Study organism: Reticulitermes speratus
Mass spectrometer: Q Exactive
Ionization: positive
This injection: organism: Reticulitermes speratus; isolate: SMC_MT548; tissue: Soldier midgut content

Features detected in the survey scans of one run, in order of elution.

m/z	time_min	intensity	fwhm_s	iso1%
598.807	58.66	2.8e4	206	-
542.952	58.66	2.5e4	47	-
555.872	58.66	2.4e4	163	-
304.192	58.69	5.0e4	49	-
416.170	58.69	2.6e4	21	-
309.858	58.73	4.1e4	142	-
263.051	58.76	3.3e4	137	-
258.243	58.79	3.6e4	12	-
494.750	58.79	2.3e4	78	-
237.148	58.79	2.3e4	66	-
687.878	58.82	6.6e4	10	-
471.043	58.82	2.7e4	76	-
576.907	58.86	2.4e4	64	-
541.911	58.86	2.3e4	114	-
293.884	58.89	3.6e4	255	-
325.292	58.93	3.6e4	226	-
304.304	58.97	4.2e4	25	-
304.272	58.97	3.6e4	24	-
311.930	58.97	3.5e4	142	-
327.904	59.01	3.5e4	137	-
353.024	59.01	2.6e4	93	-
537.747	59.04	8.5e4	214	-
420.989	59.04	3.5e4	112	-
406.973	59.04	3.2e4	59	-
331.002	59.08	8.6e4	1392	-
395.142	59.08	5.5e4	187	-
304.309	59.08	2.9e4	11	-
267.185	59.08	2.8e4	44	-
601.914	59.08	2.7e4	44	-
627.820	59.11	4.8e4	76	-
589.895	59.11	3.7e4	36	-
332.279	59.11	3.1e4	165	-
635.962	59.11	2.8e4	23	-
352.119	59.11	2.7e4	183	-
628.776	59.11	2.7e4	23	-
443.095	59.11	2.6e4	183	-
512.849	59.11	2.6e4	53	-
584.822	59.11	2.3e4	44	-
400.120	59.15	3.4e4	48	-
467.849	59.19	5.0e4	68	-
369.125	59.22	5.0e4	68	-
832.241	59.22	4.0e4	23	-
500.041	59.22	2.6e4	59	-
455.997	59.22	2.5e4	150	-
558.102	59.22	2.3e4	169	-
313.274	59.26	2.7e4	78	-
304.298	59.26	2.4e4	17	-
570.909	59.26	2.3e4	82	-
320.091	59.26	2.3e4	78	-
393.030	59.29	5.3e4	318	-
273.206	59.29	2.8e4	127	-
487.872	59.33	4.4e4	46	-
245.175	59.33	4.2e4	68	-
421.322	59.33	2.7e4	125	-
232.968	59.33	2.5e4	169	-
363.995	59.33	2.4e4	25	-
403.075	59.37	4.3e4	17	-
342.264	59.39	5.8e4	305	-
531.872	59.39	3.7e4	35	-
312.068	59.39	2.7e4	80	-
744.750	59.39	2.3e4	19	-
230.248	59.43	3.5e4	276	-
559.921	59.43	2.8e4	10	-
